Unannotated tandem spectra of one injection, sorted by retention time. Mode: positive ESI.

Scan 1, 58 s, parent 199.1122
strong (>30%): 110.071
medium (5-30%): 86.096 153.103
weak (<5%): 181.101 199.108

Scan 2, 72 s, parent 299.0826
strong (>30%): 136.061
medium (5-30%): 234.113 262.108 137.066 280.116 216.107 120.079 84.081 97.027
weak (<5%): 86.095 129.102 235.115 201.126 166.086 263.110

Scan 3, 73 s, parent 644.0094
strong (>30%): 487.216 310.133 488.203 456.228 110.072 129.103 155.082 171.080 644.015 152.060 116.068 185.093 390.162
medium (5-30%): 439.178 412.186 84.044 470.179 258.109

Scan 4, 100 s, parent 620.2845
strong (>30%): 540.007 477.990 558.017
medium (5-30%): 475.992 393.971 455.989 413.976 415.974 541.006 351.963 331.957 197.129
weak (<5%): 478.983 395.968 353.958 231.096 457.984 289.944

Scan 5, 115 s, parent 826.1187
strong (>30%): 622.028 188.070
medium (5-30%): 205.099 623.029 189.074

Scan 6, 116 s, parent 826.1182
strong (>30%): 622.029 188.071
medium (5-30%): 623.031 205.098

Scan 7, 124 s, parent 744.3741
strong (>30%): 744.378 690.354 446.202 726.361 691.344 660.336 215.138 129.102 476.212 188.068 458.203 673.353 237.124 240.102
medium (5-30%): 661.333 324.193 672.329 708.380

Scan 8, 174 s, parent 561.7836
strong (>30%): 136.076 235.144 217.134 430.719
medium (5-30%): 245.127 230.113 263.138 120.080 431.218 86.096 137.079 236.148 519.265 197.128 430.201 246.129 261.123 503.264

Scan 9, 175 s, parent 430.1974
strong (>30%): 380.663 430.197 381.161 310.161 316.143
medium (5-30%): 365.679 310.663 381.662 407.196 423.195 407.695 84.044 287.160 330.157 155.078 309.127 372.155 269.138

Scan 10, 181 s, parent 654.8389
strong (>30%): 216.122 297.184 307.167 627.822 475.241 474.740 198.112 325.180 249.163 86.095 251.175 279.167 129.098 344.183 613.319 612.823 244.139 343.191

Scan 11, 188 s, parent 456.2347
strong (>30%): 136.075 235.145
medium (5-30%): 86.097 229.152 236.142 137.074 87.100 325.173 120.082 210.123 246.134 116.074 269.164 220.081 320.151 110.073 331.672 214.912

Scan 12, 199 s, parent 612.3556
strong (>30%): 344.184 171.148 199.143 583.323 245.120 227.104 120.083 584.335 197.130 86.097 342.180 298.214
medium (5-30%): 195.114 229.156 229.124 169.130 427.274 486.279

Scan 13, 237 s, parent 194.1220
strong (>30%): 135.045 107.049
medium (5-30%): 84.966 136.927 108.050 136.048 97.063 93.073 172.961 139.053 164.038
weak (<5%): 95.050 154.067 154.938

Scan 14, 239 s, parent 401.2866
strong (>30%): 401.283
medium (5-30%): 221.030 318.960 398.342 375.015 186.924 115.960 197.078 272.947 290.992 201.115 327.977 333.930 343.948 212.044 315.880 330.185 321.136

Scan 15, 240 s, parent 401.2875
strong (>30%): 401.286 398.342
medium (5-30%): 399.349 247.904 210.880 86.096 110.069 210.980 335.853 207.119 281.085 166.098 343.131 328.897 371.451
weak (<5%): 133.969 240.874 398.999

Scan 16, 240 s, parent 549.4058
strong (>30%): 549.400
medium (5-30%): 245.128 143.083 129.099 113.961 326.142 493.983 498.261 146.027 467.264 439.280 479.224 255.010 161.107 483.180 281.974 386.822 398.796

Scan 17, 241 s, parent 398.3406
strong (>30%): 398.342
medium (5-30%): 396.347 278.142
weak (<5%): 296.134 234.105 243.941 260.847 203.036 133.977 303.105 342.232 145.104 308.122 167.092 278.101 298.673 356.125 249.912

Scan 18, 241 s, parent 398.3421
strong (>30%): 398.340
medium (5-30%): 269.002 175.983 337.901
weak (<5%): 256.090 139.006 268.947 297.968 210.095 249.092 290.880 353.210 145.100 393.974 124.115 234.092 261.927 115.959

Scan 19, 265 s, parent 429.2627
strong (>30%): 429.262
medium (5-30%): 213.115 266.900 241.104 82.071 297.857 329.164 164.931 172.074 305.032 281.166 84.081 120.081 242.960 236.969 304.936 228.946 251.071

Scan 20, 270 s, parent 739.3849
strong (>30%): 739.385
medium (5-30%): 129.101 724.824 622.034 110.076 202.107 647.356 312.166 536.367 120.083 481.199 605.786 696.846 112.085 308.221 338.911 216.920 436.872

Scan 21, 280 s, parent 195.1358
strong (>30%): 135.044 107.048
medium (5-30%): 136.047 124.116 163.052 154.071 169.073 149.932 170.050
weak (<5%): 137.168

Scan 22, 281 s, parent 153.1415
strong (>30%): 153.139
medium (5-30%): 84.959 92.901 135.040 151.095

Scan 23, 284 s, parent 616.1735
strong (>30%): 616.178 455.989 539.999 557.166 558.181 351.963
medium (5-30%): 352.971 558.014 168.017 480.870 226.950 115.089 476.007 413.983 173.011 258.922 191.957 475.313

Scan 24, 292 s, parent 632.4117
strong (>30%): 355.263 356.267 465.253
medium (5-30%): 373.275 447.244 431.275 466.255 483.266 448.248 374.275 357.272
weak (<5%): 337.252 432.282 245.154

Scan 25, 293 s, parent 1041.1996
strong (>30%): 632.414 855.529 632.915 373.274 355.265 633.415 856.529
medium (5-30%): 817.581 818.592 374.280 623.406 857.531 623.911 633.917 391.285 614.908 356.265 437.274

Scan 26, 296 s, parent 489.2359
strong (>30%): 431.274 453.261 80.947 465.256 447.241 432.283 429.231 433.237 483.263 355.264
medium (5-30%): 448.246 82.944 449.286 393.212 411.210 173.132 189.117 466.255

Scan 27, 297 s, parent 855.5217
strong (>30%): 465.254 855.529 447.243 466.252 448.243
medium (5-30%): 431.275 484.273 453.260 540.193 445.205 258.149 357.268 443.684 483.278 651.889 507.195 432.274 459.148

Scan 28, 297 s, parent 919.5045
strong (>30%): 511.221 877.516 883.528 516.253
medium (5-30%): 855.514 453.256 513.214 373.275 862.536 234.171 723.898 508.273 878.498 624.259 727.152 919.498 512.257 788.425

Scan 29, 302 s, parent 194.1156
strong (>30%): 135.043 107.048
medium (5-30%): 194.113 136.051 190.959 111.926 154.938 150.087
weak (<5%): 150.110

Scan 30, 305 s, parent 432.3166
strong (>30%): 187.149 128.951 107.967 379.222 80.946 231.062 359.828 214.867 395.233 205.153 274.909 310.108 266.938 343.085 97.992 133.065 169.105 204.040

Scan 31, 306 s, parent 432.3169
strong (>30%): 121.102 133.068 226.949 90.980 192.936 215.176 224.124 375.218 97.064 229.155 147.114 215.146 282.890 289.098 368.124 173.111 211.144 322.254

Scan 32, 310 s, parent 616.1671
strong (>30%): 616.174 557.160 540.000
medium (5-30%): 558.161 477.997 413.973 80.946 476.066 558.016 373.985 475.493 250.913 455.986 373.954 357.133 480.191 414.172 415.979

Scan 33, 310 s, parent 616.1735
strong (>30%): 616.176 557.163 540.004
medium (5-30%): 558.170 477.993 614.168 286.992 393.973 455.991 298.946 351.951 355.102 354.935 420.226 543.153 90.978 135.015 413.978

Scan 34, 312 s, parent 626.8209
strong (>30%): 624.030 623.033
medium (5-30%): 625.024 80.947 311.941 290.954 541.005 561.020 413.967 457.987 182.969 354.960 288.917 437.053 298.956 262.926 327.918 622.031

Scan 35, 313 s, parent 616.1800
strong (>30%): 616.179 540.004
medium (5-30%): 557.161 477.987 555.154 558.170 353.947 164.921 475.992 316.889 394.875 267.938 359.841 117.999 170.069 413.975 145.050
weak (<5%): 274.881

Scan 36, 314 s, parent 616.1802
strong (>30%): 616.179
medium (5-30%): 477.991 557.162 558.148 539.998 289.940 475.972 413.982 309.947 273.970 558.015 128.954 519.272 431.170 98.996 310.997 508.716 452.961

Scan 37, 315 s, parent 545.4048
strong (>30%): 545.402
medium (5-30%): 300.893 286.178 367.061 338.168 476.984 115.967 299.938 288.919 395.210 248.915 84.079 273.228 146.968 308.836 363.191 511.219 447.256

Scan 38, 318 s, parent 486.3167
strong (>30%): 486.316
medium (5-30%): 206.992 316.874 469.315 217.136 447.049 324.934 411.164 199.989 281.819 293.042 380.735 484.304 397.656 419.175 464.187

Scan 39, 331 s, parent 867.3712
strong (>30%): 453.168
medium (5-30%): 454.169 455.163 437.192
weak (<5%): 476.817 343.083

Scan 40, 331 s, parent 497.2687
strong (>30%): 437.193
medium (5-30%): 438.197 112.993 226.899 407.231 277.074 186.124 290.952 251.059 233.046 300.972 161.011 158.967 366.843 83.062 437.895 289.070 324.866

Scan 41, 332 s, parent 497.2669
strong (>30%): 437.192
medium (5-30%): 226.952 83.061 438.198 372.741 209.031 353.198 232.102 296.901 99.991 98.977 283.949 257.197 84.062 124.986 371.236 210.139 238.830

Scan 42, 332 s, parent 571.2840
strong (>30%): 437.193
medium (5-30%): 438.199 128.953 440.264 439.204 259.075 276.903 262.918 238.943 402.848 406.827 115.961 479.266 453.159 144.926 257.027 299.968 135.083

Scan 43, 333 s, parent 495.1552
strong (>30%): 437.196
medium (5-30%): 438.202 83.061 252.890 135.006 161.009 374.739 264.998 274.824 222.971 465.252 82.944 321.247 333.214 334.848 466.251 351.143 268.892

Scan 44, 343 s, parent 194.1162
strong (>30%): 135.045 107.049
medium (5-30%): 136.050 108.053 116.006 135.094 194.115 131.949 152.081 165.084 151.037 105.070 95.045

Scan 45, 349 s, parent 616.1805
strong (>30%): 616.176 557.160
medium (5-30%): 540.002 572.151 558.163 278.899 351.952 335.858 614.193 248.979 206.969 265.079 120.078 133.983 177.057 300.857 233.905 476.000

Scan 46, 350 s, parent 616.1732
strong (>30%): 616.176 557.168
medium (5-30%): 558.170 540.008 331.956 614.163 455.985 477.987 555.167 415.974 351.962 316.881 99.993 284.996
weak (<5%): 309.968 485.681 561.294 558.030

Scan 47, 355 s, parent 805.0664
strong (>30%): 415.282
medium (5-30%): 416.286 433.292
weak (<5%): 434.297

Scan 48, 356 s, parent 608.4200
strong (>30%): 357.280
medium (5-30%): 358.283 449.257 431.249 359.283 467.270 450.264
weak (<5%): 432.248

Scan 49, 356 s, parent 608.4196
strong (>30%): 357.280 358.282
medium (5-30%): 449.257 431.247 467.268 450.258 339.276 468.270
weak (<5%): 243.209 359.288 275.196

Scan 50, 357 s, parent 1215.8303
strong (>30%): 823.540 824.544
medium (5-30%): 829.555 437.265 825.548 830.560 431.260
weak (<5%): 826.546

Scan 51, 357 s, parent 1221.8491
strong (>30%): 829.557 830.560 437.265
medium (5-30%): 831.563 825.547 824.542 438.269 826.552 823.544
weak (<5%): 827.538

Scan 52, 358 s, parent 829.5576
strong (>30%): 437.263 437.196 438.269
medium (5-30%): 415.281 829.550 438.199
weak (<5%): 456.276 439.193 416.285

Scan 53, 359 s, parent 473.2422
strong (>30%): 80.948 415.286 437.265 438.263
medium (5-30%): 431.247 82.946 449.260 416.289 433.289 140.072 373.200 415.811 405.233 447.225 396.219 434.292 178.034 413.249

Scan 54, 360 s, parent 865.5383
strong (>30%): 473.239 80.948 437.262
medium (5-30%): 475.239 474.245 438.269 433.286 476.239
weak (<5%): 121.104 847.345 575.237 729.154 423.164 431.263 473.340

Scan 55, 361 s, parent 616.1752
strong (>30%): 616.176 557.159 558.173
medium (5-30%): 437.265 540.000 393.961 289.949 614.162 357.283 477.984 497.139 486.141 204.977 436.685 578.915 228.027 229.926 475.271

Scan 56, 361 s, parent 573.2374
strong (>30%): 437.265 438.267
medium (5-30%): 455.267 505.238 346.819 529.206 495.219 501.174 181.098 323.159 437.213 451.266 86.097 391.191 493.133 259.168 254.900 439.237

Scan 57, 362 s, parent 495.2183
strong (>30%): 437.262
medium (5-30%): 288.937 220.936 315.180 431.248 437.126 382.906 439.279 388.152 370.874 414.244 226.951 438.263 246.862 191.119 181.083 430.898 256.072

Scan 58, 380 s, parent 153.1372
strong (>30%): 153.140
medium (5-30%): 107.067 125.107 97.082

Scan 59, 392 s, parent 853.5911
strong (>30%): 853.592 378.919
medium (5-30%): 226.960 310.935 90.977 600.751 336.920 320.862 359.107 850.342 325.134 838.452 256.958 264.933 373.266 537.883 227.960 200.953

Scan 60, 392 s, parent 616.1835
strong (>30%): 616.175 557.163
medium (5-30%): 558.166
weak (<5%): 555.178 290.926 559.162 513.511 554.832 396.843 226.954 416.959 614.181 413.976 555.037 498.352 499.161 556.178 543.147

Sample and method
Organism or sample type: Bifidobacterium breve
MS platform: maXis
Study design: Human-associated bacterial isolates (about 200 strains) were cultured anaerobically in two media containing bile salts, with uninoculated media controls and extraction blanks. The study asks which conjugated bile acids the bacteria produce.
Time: 72 h anaerobic incubation
Extract: methanol
Medium: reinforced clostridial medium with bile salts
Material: bacterial culture
Method: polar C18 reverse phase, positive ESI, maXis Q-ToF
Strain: Bifidobacterium breve HPH0326
Dataset: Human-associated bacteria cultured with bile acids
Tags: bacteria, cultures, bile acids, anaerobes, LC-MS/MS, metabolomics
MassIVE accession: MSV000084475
